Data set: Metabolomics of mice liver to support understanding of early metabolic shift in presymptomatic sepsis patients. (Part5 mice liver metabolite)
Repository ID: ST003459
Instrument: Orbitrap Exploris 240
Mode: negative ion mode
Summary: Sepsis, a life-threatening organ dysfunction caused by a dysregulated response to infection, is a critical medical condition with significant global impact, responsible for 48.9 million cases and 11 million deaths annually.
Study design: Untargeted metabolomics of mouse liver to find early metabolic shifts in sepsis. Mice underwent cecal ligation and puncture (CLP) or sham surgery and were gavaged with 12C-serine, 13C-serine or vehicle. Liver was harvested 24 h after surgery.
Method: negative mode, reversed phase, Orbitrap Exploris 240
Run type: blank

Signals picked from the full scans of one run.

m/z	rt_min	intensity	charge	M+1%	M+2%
538.801	14.82	3.8e4	-	-	-
330.899	14.82	3.3e4	-	-	-
218.868	14.82	2.9e4	-	-	-
450.184	14.82	2.8e4	-	-	-
786.673	14.83	2.7e4	-	-	-
339.807	14.84	4.6e4	-	-	-
292.883	14.84	4.0e4	-	-	-
327.906	14.84	2.9e4	-	-	-
157.881	14.84	2.8e4	-	-	-
208.977	14.84	2.7e4	-	-	-
304.915	14.85	4.9e4	-	-	-
657.717	14.85	2.7e4	-	-	-
158.893	14.85	2.4e4	-	-	-
446.833	14.86	2.9e4	-	-	-
561.866	14.87	8.4e4	-	-	-
86.947	14.87	7.5e4	-	-	-
225.798	14.87	7.4e4	-	-	-
102.941	14.87	6.7e4	-	-	-
130.940	14.87	5.0e4	-	-	-
418.846	14.87	4.5e4	-	-	-
482.811	14.87	4.5e4	-	-	-
178.961	14.87	4.2e4	-	-	-
174.961	14.87	3.2e4	-	-	-
321.872	14.87	3.0e4	-	-	-
159.947	14.87	2.6e4	-	-	-
532.810	14.87	2.6e4	-	-	-
497.813	14.87	2.5e4	-	-	-
598.854	14.88	3.8e4	-	-	-
155.897	14.88	3.3e4	-	-	-
385.163	14.88	3.3e4	-	-	-
250.900	14.89	2.8e4	-	-	-
355.849	14.90	2.7e4	-	-	-
754.077	14.90	2.6e4	-	-	-
570.845	14.90	2.4e4	-	-	-
466.795	14.92	3.5e4	-	-	-
222.841	14.93	4.6e4	-	-	-
426.104	14.93	2.9e4	-	-	-
249.906	14.94	3.1e4	-	-	-
582.881	14.96	4.2e4	-	-	-
